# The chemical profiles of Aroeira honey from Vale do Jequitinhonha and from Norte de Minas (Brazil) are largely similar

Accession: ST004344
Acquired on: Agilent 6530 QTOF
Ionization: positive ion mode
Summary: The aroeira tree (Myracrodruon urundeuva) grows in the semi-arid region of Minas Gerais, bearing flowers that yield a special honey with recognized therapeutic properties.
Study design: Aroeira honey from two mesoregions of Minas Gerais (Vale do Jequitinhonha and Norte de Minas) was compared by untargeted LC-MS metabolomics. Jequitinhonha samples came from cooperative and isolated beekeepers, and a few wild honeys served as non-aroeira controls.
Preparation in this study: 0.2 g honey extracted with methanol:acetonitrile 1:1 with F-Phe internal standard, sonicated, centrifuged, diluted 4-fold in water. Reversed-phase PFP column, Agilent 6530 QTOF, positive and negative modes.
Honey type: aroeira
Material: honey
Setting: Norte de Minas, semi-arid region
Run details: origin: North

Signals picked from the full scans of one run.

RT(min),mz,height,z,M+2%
11.90,405.103,1.8e3,-,-
11.90,201.014,1.2e3,-,-
11.90,271.109,1.2e3,-,-
11.90,112.004,1.2e3,-,-
11.90,162.110,1.1e3,-,-
11.91,253.138,4.2e3,-,-
11.91,213.146,3.9e3,-,-
11.91,303.144,1.8e3,-,-
11.91,261.042,1.1e3,-,-
11.92,136.109,1.3e3,-,-
11.92,353.300,1.3e3,-,-
11.92,122.124,1.2e3,-,-
11.92,105.031,1.0e3,-,-
11.93,293.126,3.8e3,1,-
11.93,348.085,2.1e3,-,-
11.93,279.061,2.0e3,-,-
11.93,449.788,1.8e3,-,-
11.93,352.093,1.7e3,-,-
11.93,337.115,1.7e3,-,-
11.93,126.965,1.3e3,-,-
11.93,417.197,1.2e3,-,-
11.93,317.183,1.2e3,-,-
11.93,137.093,1.1e3,-,-
11.93,200.105,1.0e3,-,-
11.94,109.067,1.6e3,-,-
11.94,381.079,1.1e3,-,-
11.94,185.115,1.0e3,-,-
11.94,445.795,2.8e3,-,-
11.94,381.141,2.6e3,-,-
11.94,427.098,1.8e3,-,-
11.94,244.940,1.3e3,-,-
11.94,245.075,1.3e3,-,-
11.94,165.051,1.3e3,-,-
11.94,315.100,1.1e3,-,-
11.94,235.086,1.0e3,-,-
11.95,249.107,3.0e3,-,-
11.95,149.044,2.9e3,-,-
11.95,427.138,1.7e3,-,-
11.95,146.058,1.5e3,-,-
11.95,239.089,1.5e3,-,-
